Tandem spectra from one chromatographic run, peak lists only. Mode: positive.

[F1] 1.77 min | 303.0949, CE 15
strong (>30%): 127.0390 173.0432 110.0717
medium (5-30%): 107.0500 113.0600 128.0430 201.1247 109.0287
weak (<5%): 156.0761 158.0832 141.0542 109.0660 142.9996 134.0589 125.0916 224.0936 144.1034 123.0460 126.0713 137.0706 189.0155 179.9758 214.9829 220.9769 165.9858 129.0581 113.1092 151.0520 185.9978 203.9674 211.0846 212.0715 140.0818 152.0272 163.9539 110.0214

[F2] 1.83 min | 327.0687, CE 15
strong (>30%): 136.0396
medium (5-30%): 108.0447 150.0917 113.0241 132.0447 194.0680 148.0415
weak (<5%): 148.0775 154.0520 132.0807 148.0640 174.0527 178.0503 150.0536 130.0637 199.0205 119.0890 243.8422 133.9936 162.0214 204.1409 115.0519 120.0816

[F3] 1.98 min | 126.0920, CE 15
strong (>30%): 103.0545

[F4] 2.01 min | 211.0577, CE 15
strong (>30%): 196.0601 139.0379 126.0664 154.0616
medium (5-30%): 211.0583 135.0935 196.0655 177.1022 149.1066 134.0827 147.0932 138.0039 138.0303 128.0656 184.0777 133.0769 151.0627 153.0687 183.0873 135.1009 164.9543 150.0570 107.0607 122.0833 125.0725 108.0830 178.1036 111.0420 128.0729 138.0645 195.1143 143.0562 151.1168 118.0675 140.0702 155.0647

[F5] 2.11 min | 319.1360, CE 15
strong (>30%): 120.0819 143.0715 184.0747 167.0718 258.1115 144.0795 319.1369 222.0920 157.0744 196.0762 130.0649 117.0600 160.0766 182.0603 273.0926 133.0733 259.1115 183.0938 214.0862 142.0320 146.0575 247.0928 172.0633 207.0633 158.0586 250.1238 261.1316 303.1337 206.0624 229.0689 211.0748 115.0566 230.0598
medium (5-30%): 105.0711 133.0552 150.0921

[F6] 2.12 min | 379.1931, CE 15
strong (>30%): 320.1386 123.0812 187.0782 207.0641 379.1906
medium (5-30%): 319.1347 204.0646 254.1553 235.0832 321.1427 130.0857 317.1913 205.0895 204.0981 262.1333 206.1540 206.0808 235.0775 188.0723 160.0767 158.0618 171.0851 187.0852 206.1163 154.1360 132.9950 203.0712 244.0925 261.1322 134.0586 122.0945 143.0880 147.8500 318.1578 136.0406 176.0596

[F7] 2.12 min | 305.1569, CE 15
strong (>30%): 305.1555 119.0869 175.1248 144.0814 115.0547 122.0591 293.1372 130.0655 184.0075
medium (5-30%): 217.0889 190.0866 229.0706 134.0686 187.9515 125.0989 188.0688 196.1083 231.0887 137.0589 270.0757 109.0907 173.0313 144.1063 186.1073 164.1054 144.1020 288.1236 118.0673 132.0460 110.0720 261.0870 106.0642 105.0680 146.0993 162.0556 209.0571

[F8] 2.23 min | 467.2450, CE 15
strong (>30%): 467.2447
weak (<5%): 292.1983 382.0344 137.0599 293.1350 172.0082 321.9218 432.1284 292.1503 218.1182 291.1486

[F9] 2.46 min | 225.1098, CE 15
strong (>30%): 182.0762 148.9928 146.9598 162.0936 167.0738 170.0565 126.0580 158.0484 207.0119 134.0992 147.0122 159.0852 122.0607 123.0097 127.0529 198.0147 110.0580 149.0226 151.0534 165.0241 162.0878 175.0523 103.0413 168.0822 217.7600 166.0626 182.0982 193.0979 123.0923 124.0232 164.1103 181.0596 142.0363 166.0471 137.9917 173.0948

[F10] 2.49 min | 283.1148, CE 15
strong (>30%): 283.1143
weak (<5%): 121.0282 156.0456 270.0723 115.0545 156.0126 149.0292 168.0824 216.1599 239.1277 141.9611 142.0188 204.0105 146.0732 101.0154 212.1067 121.0631 193.0026 197.0740 146.0444 147.1471 161.9788 183.0743 201.1107 202.0836 213.0512 184.8498 252.7609 274.1133 169.0720 112.0201 142.0794 143.9258 163.0739 224.0671 241.0838

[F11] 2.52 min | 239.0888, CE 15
strong (>30%): 224.0864 185.1328 172.0851 128.1730 155.0698 124.0067 149.9096 223.0828 118.0675 121.0641 198.0042 211.1203 118.0753 123.0536 154.0691 167.0702 171.1155 138.0921 144.0463 119.0880 154.1231 182.0761 220.0610 169.1006 146.0943 108.0813 172.9879 210.0823 160.9929 104.0504 138.9755 146.9489 172.0411 164.9907 193.0500 193.1365

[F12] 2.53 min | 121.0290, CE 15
strong (>30%): 121.0302 121.0258

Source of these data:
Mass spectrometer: Waters SYNAPT G2-S
